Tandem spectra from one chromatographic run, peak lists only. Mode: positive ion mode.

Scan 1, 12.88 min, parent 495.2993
495.300:100 184.072:12 320.184:6 252.883:6 254.100:6 166.066:6 483.412:6 104.107:6 190.131:5 478.330:5 184.888:5 230.005:5 185.969:5 432.738:5

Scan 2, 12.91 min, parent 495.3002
495.298:100 184.075:13 383.239:4 189.087:4 104.113:4 184.950:4 368.375:4 217.151:3 307.265:3 272.963:3 142.930:3 156.032:3 223.990:3 449.837:3

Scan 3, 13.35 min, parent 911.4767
911.478:100 509.202:86 283.019:37 510.203:37 649.504:19 164.005:15 285.017:15 329.152:15 909.546:15 305.984:13 145.103:13 653.545:13 203.177:12 468.351:12

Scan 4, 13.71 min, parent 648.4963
630.480:100 364.194:48 336.162:39 631.484:39 616.459:37 615.463:36 350.175:31 351.173:26 349.163:25 337.168:24 376.193:24 633.458:22 335.148:22 362.170:18

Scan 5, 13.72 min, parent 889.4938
505.230:100 889.499:29 506.245:24 507.242:23 385.271:19 425.261:18 887.480:11 407.256:11 627.527:10 487.225:9 149.138:9 341.330:9 887.618:9 184.077:8

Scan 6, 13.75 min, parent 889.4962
505.235:100 506.236:57 889.498:54 487.220:17 871.505:17 425.265:15 287.861:14 627.536:13 386.294:12 247.982:12 407.248:11 435.521:11 147.073:10 176.994:10

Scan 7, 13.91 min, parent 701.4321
701.434:100 339.285:39 184.073:26 645.371:22 561.505:19 490.967:17 166.132:15 340.291:15 489.967:14 332.189:14 407.173:14 266.292:14 177.171:14 149.133:13

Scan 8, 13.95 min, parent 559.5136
559.511:100 556.358:9 117.957:8 307.269:8 286.845:7 521.012:7 337.104:7 298.276:7 557.439:6 242.845:6 248.309:6 557.349:6 234.150:6 254.983:6

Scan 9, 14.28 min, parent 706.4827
706.481:100 609.380:16 424.264:14 703.705:12 425.150:12 563.530:12 663.938:11 380.249:11 702.845:11 704.249:11 623.094:10 175.134:10 391.274:10 350.208:10

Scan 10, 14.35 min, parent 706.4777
706.479:100 639.480:22 468.312:20 703.974:19 320.843:17 704.095:17 459.320:17 389.239:16 680.210:16 612.414:16 704.213:16 695.236:15 620.384:15 592.858:15

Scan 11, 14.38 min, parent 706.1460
706.138:100 390.241:23 704.211:23 438.287:19 702.507:19 703.995:18 389.243:18 158.960:17 380.241:17 525.861:17 632.418:17 639.488:17 703.499:17 541.326:16

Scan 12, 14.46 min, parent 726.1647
726.158:100 715.490:45 233.190:43 470.287:39 374.724:37 659.540:37 278.238:34 682.475:33 693.060:33 359.713:31 603.406:31 391.185:30 678.452:30 555.372:29

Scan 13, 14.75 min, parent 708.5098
607.389:100 551.328:93 495.265:89 663.451:88 552.329:51 608.396:46 664.455:38 496.270:24 439.204:21 553.339:11 440.205:9 665.463:8 609.393:7 708.501:7

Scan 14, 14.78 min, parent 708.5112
495.264:100 551.327:86 607.391:86 663.451:60 496.269:31 608.392:29 664.453:27 552.332:23 439.203:20 497.266:9 665.454:7 440.206:6 553.332:6 609.399:5

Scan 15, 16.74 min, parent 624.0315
622.028:100 540.006:12 477.988:5 558.020:4 475.991:4 455.990:3 393.969:3 624.031:3 541.001:2

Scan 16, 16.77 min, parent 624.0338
622.029:100 540.004:19 477.990:4 558.015:4 393.969:4 455.984:3 475.995:3 624.033:3 415.969:3 331.952:2 413.974:2 541.007:2

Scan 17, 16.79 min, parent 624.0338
622.029:100 540.006:14 477.988:5 558.013:5 624.031:4 393.968:4 541.011:4 455.990:3 415.974:3 475.991:2 331.953:2

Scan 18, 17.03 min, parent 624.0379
622.033:100 540.009:15 477.991:5 558.020:5 393.974:4 413.978:3 624.037:3 475.994:3 455.986:3 415.977:3 541.011:2

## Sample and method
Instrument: maXis
Preparation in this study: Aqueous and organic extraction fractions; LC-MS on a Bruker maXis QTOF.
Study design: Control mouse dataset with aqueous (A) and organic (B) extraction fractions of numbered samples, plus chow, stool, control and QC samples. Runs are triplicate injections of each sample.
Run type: pooled QC
Dataset: Mouse dataset
